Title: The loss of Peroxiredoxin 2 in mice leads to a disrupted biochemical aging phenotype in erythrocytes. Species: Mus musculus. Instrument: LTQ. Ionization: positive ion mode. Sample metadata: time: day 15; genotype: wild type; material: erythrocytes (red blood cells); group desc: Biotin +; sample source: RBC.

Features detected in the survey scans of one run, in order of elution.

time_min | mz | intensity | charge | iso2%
6.17 | 400.5 | 4.5e4 | - | -
6.17 | 304.9 | 4.4e4 | - | -
6.17 | 803.4 | 4.2e4 | - | -
6.17 | 405.1 | 3.2e4 | - | -
6.17 | 227.0 | 3.0e4 | - | -
6.17 | 406.2 | 2.9e4 | - | -
6.17 | 875.8 | 2.8e4 | - | -
6.17 | 323.5 | 2.7e4 | - | -
6.17 | 189.0 | 2.2e4 | - | -
6.17 | 747.4 | 2.2e4 | - | -
6.17 | 449.4 | 2.0e4 | - | -
6.17 | 568.5 | 1.9e4 | - | -
6.17 | 321.5 | 1.9e4 | - | -
6.17 | 461.2 | 1.7e4 | - | -
6.17 | 236.2 | 1.7e4 | - | -
6.17 | 864.3 | 1.7e4 | - | -
6.17 | 239.2 | 1.7e4 | - | -
6.17 | 704.7 | 1.5e4 | - | -
6.17 | 784.5 | 1.4e4 | - | -
6.17 | 633.1 | 1.4e4 | - | -
6.17 | 141.1 | 1.4e4 | - | -
6.17 | 556.4 | 1.3e4 | - | -
6.17 | 565.8 | 9.3e3 | - | -
6.18 | 807.0 | 6.8e4 | - | -
6.18 | 571.5 | 6.0e4 | 1 | -
6.18 | 362.1 | 5.8e4 | 1 | -
6.18 | 818.5 | 4.3e4 | - | -
6.18 | 510.7 | 2.6e4 | - | -
6.18 | 386.4 | 2.1e4 | - | -
6.18 | 259.2 | 1.9e4 | - | -
6.18 | 540.6 | 1.9e4 | - | -
6.18 | 260.2 | 1.9e4 | - | -
6.18 | 508.5 | 1.9e4 | - | -
6.18 | 718.4 | 1.9e4 | - | -
6.18 | 596.4 | 1.5e4 | - | -
6.18 | 216.1 | 1.4e4 | - | -
6.18 | 763.5 | 1.3e4 | - | -
6.18 | 574.0 | 1.3e4 | - | -
6.18 | 242.1 | 1.3e4 | - | -
6.18 | 471.3 | 1.3e4 | - | -
6.18 | 452.5 | 1.3e4 | - | -
6.18 | 549.4 | 7.3e4 | - | -
6.18 | 804.3 | 7.3e4 | - | -
6.18 | 224.0 | 6.0e4 | - | -
6.18 | 798.6 | 4.8e4 | - | -
6.18 | 824.8 | 4.2e4 | - | -
6.18 | 785.5 | 3.8e4 | - | -
6.18 | 605.4 | 3.8e4 | - | -
6.18 | 297.1 | 3.7e4 | - | -
6.18 | 283.1 | 2.8e4 | - | -
6.18 | 720.7 | 2.5e4 | - | -
6.18 | 270.2 | 2.2e4 | - | -
6.18 | 273.2 | 2.1e4 | - | -
6.18 | 547.4 | 2.1e4 | - | -
6.18 | 220.9 | 2.1e4 | - | -
6.18 | 342.3 | 2.0e4 | - | -
6.18 | 480.1 | 1.6e4 | - | -
6.18 | 851.0 | 1.5e4 | - | -
6.18 | 709.0 | 1.1e4 | - | -
6.18 | 661.0 | 8.5e3 | - | -
6.19 | 827.2 | 5.2e4 | - | -
6.19 | 729.8 | 3.7e4 | - | -
6.19 | 815.2 | 3.2e4 | - | -
6.19 | 876.2 | 3.1e4 | - | -
6.19 | 510.2 | 2.5e4 | - | -
6.19 | 379.4 | 2.5e4 | - | -
6.19 | 387.4 | 2.4e4 | - | -
6.19 | 334.0 | 2.4e4 | - | -
6.19 | 688.4 | 2.3e4 | - | -
6.19 | 345.2 | 2.2e4 | - | -
6.19 | 741.5 | 2.1e4 | - | -
6.19 | 319.8 | 1.8e4 | - | -
6.19 | 879.4 | 1.3e4 | - | -
6.20 | 527.3 | 6.9e4 | - | -
6.20 | 837.1 | 4.5e4 | - | -
6.20 | 746.4 | 3.7e4 | - | -
6.20 | 429.1 | 3.2e4 | 1 | -
6.20 | 887.7 | 2.7e4 | - | -
6.20 | 539.9 | 2.4e4 | - | -
6.20 | 700.6 | 2.4e4 | - | -
6.20 | 300.2 | 2.3e4 | - | -
6.20 | 552.0 | 1.7e4 | - | -
6.20 | 264.2 | 1.6e4 | - | -
6.20 | 777.4 | 1.6e4 | - | -
6.20 | 459.3 | 1.4e4 | - | -
6.20 | 475.2 | 1.2e4 | - | -
6.20 | 689.4 | 7.2e4 | 1 | -
6.20 | 756.4 | 4.4e4 | 1 | -
6.20 | 772.4 | 4.3e4 | 1 | -
6.20 | 528.0 | 3.9e4 | 1 | -
6.20 | 862.7 | 3.7e4 | 1 | -
6.20 | 255.1 | 3.7e4 | - | -
6.20 | 384.4 | 3.6e4 | - | -
6.20 | 303.3 | 3.6e4 | - | -
6.20 | 222.2 | 2.8e4 | - | -
6.20 | 316.0 | 2.7e4 | - | -
6.20 | 522.4 | 2.7e4 | - | -
6.20 | 890.1 | 2.4e4 | - | -
6.20 | 530.1 | 2.4e4 | - | -
6.20 | 537.8 | 2.3e4 | - | -
6.20 | 796.8 | 2.3e4 | - | -
6.20 | 839.6 | 1.8e4 | - | -
6.20 | 640.4 | 1.7e4 | - | -
6.20 | 538.7 | 1.6e4 | - | -
6.20 | 926.5 | 1.6e4 | - | -
6.20 | 341.3 | 1.3e4 | - | -
6.20 | 721.3 | 9.5e3 | - | -
6.21 | 505.4 | 6.5e4 | 1 | -
6.21 | 856.2 | 6.3e4 | - | -
6.21 | 413.2 | 5.7e4 | - | -
6.21 | 824.3 | 4.2e4 | - | -
6.21 | 714.2 | 4.0e4 | - | -
6.21 | 450.0 | 4.0e4 | 1 | -
6.21 | 816.5 | 3.6e4 | - | -
6.21 | 332.4 | 3.4e4 | - | -
6.21 | 377.3 | 3.1e4 | - | -
6.21 | 385.3 | 2.8e4 | - | -
6.21 | 470.1 | 2.6e4 | - | -
6.21 | 376.2 | 2.6e4 | - | -
6.21 | 823.3 | 2.5e4 | - | -
6.21 | 719.8 | 2.3e4 | - | -
6.21 | 343.3 | 2.1e4 | - | -
6.21 | 389.3 | 1.9e4 | - | -
6.21 | 252.1 | 1.7e4 | - | -
6.21 | 289.2 | 1.7e4 | - | -
6.21 | 758.5 | 1.6e4 | - | -
6.21 | 366.3 | 1.6e4 | - | -
6.21 | 760.5 | 1.4e4 | - | -
6.21 | 744.3 | 1.1e4 | - | -
6.22 | 304.5 | 5.4e4 | - | -
6.22 | 416.2 | 3.7e4 | - | -
6.22 | 393.1 | 3.2e4 | - | -
6.22 | 781.9 | 3.0e4 | - | -
6.22 | 815.7 | 2.9e4 | - | -
6.22 | 335.0 | 2.8e4 | - | -
6.22 | 305.6 | 2.7e4 | - | -
6.22 | 467.3 | 2.6e4 | - | -
6.22 | 508.1 | 2.5e4 | - | -
6.22 | 531.3 | 2.5e4 | - | -
6.22 | 290.3 | 2.1e4 | - | -
6.22 | 502.3 | 2.0e4 | - | -
6.22 | 249.1 | 1.9e4 | - | -
6.22 | 344.2 | 1.9e4 | - | -
6.22 | 521.0 | 1.6e4 | - | -
6.22 | 452.0 | 1.5e4 | - | -
6.22 | 731.2 | 1.4e4 | - | -
6.22 | 903.5 | 1.2e4 | - | -
6.22 | 821.6 | 1.2e4 | - | -
6.22 | 672.7 | 1.1e4 | - | -
6.22 | 817.7 | 4.3e4 | - | -
6.22 | 861.8 | 4.3e4 | - | -
6.22 | 838.3 | 3.2e4 | - | -
6.22 | 813.4 | 3.1e4 | - | -
6.22 | 840.5 | 2.8e4 | - | -
6.22 | 495.2 | 2.7e4 | - | -
6.22 | 877.5 | 2.7e4 | - | -
6.22 | 293.1 | 2.4e4 | - | -
6.22 | 334.6 | 2.4e4 | - | -
6.22 | 388.6 | 2.1e4 | - | -
6.22 | 888.9 | 2.0e4 | - | -
6.22 | 586.3 | 1.8e4 | - | -
6.22 | 728.7 | 1.1e4 | - | -
6.23 | 826.6 | 5.0e4 | - | -
6.23 | 322.6 | 4.1e4 | - | -
6.23 | 280.1 | 3.9e4 | - | -
6.23 | 542.2 | 3.3e4 | - | -
6.23 | 809.6 | 3.0e4 | - | -
6.23 | 876.3 | 3.0e4 | - | -
6.23 | 904.4 | 2.6e4 | - | -
6.23 | 462.1 | 2.2e4 | - | -
6.23 | 342.4 | 2.1e4 | - | -
6.23 | 796.3 | 2.0e4 | - | -
6.23 | 378.3 | 1.8e4 | - | -
6.23 | 919.3 | 1.7e4 | - | -
6.23 | 652.5 | 1.7e4 | - | -
6.23 | 868.6 | 1.6e4 | - | -
6.23 | 610.1 | 1.5e4 | - | -
6.23 | 348.2 | 1.4e4 | - | -
6.23 | 907.3 | 1.4e4 | - | -
6.23 | 457.2 | 1.3e4 | - | -
6.23 | 842.7 | 1.1e4 | - | -
6.23 | 912.4 | 1.0e4 | - | -
6.24 | 426.2 | 6.2e4 | - | -
6.24 | 440.1 | 6.1e4 | - | -
6.24 | 431.4 | 5.3e4 | - | -
6.24 | 438.5 | 4.7e4 | - | -
6.24 | 445.3 | 4.5e4 | 1 | -
6.24 | 861.5 | 4.4e4 | - | -
6.24 | 432.4 | 4.3e4 | - | -
6.24 | 356.3 | 4.3e4 | - | -
6.24 | 240.2 | 3.6e4 | - | -
6.24 | 294.2 | 3.2e4 | - | -
6.24 | 482.1 | 3.0e4 | - | -
6.24 | 529.3 | 2.7e4 | - | -
6.24 | 271.1 | 2.5e4 | - | -
6.24 | 863.1 | 2.4e4 | - | -
6.24 | 497.8 | 2.3e4 | - | -
6.24 | 522.2 | 2.1e4 | - | -
6.24 | 872.5 | 2.1e4 | - | -
6.24 | 463.3 | 1.9e4 | - | -
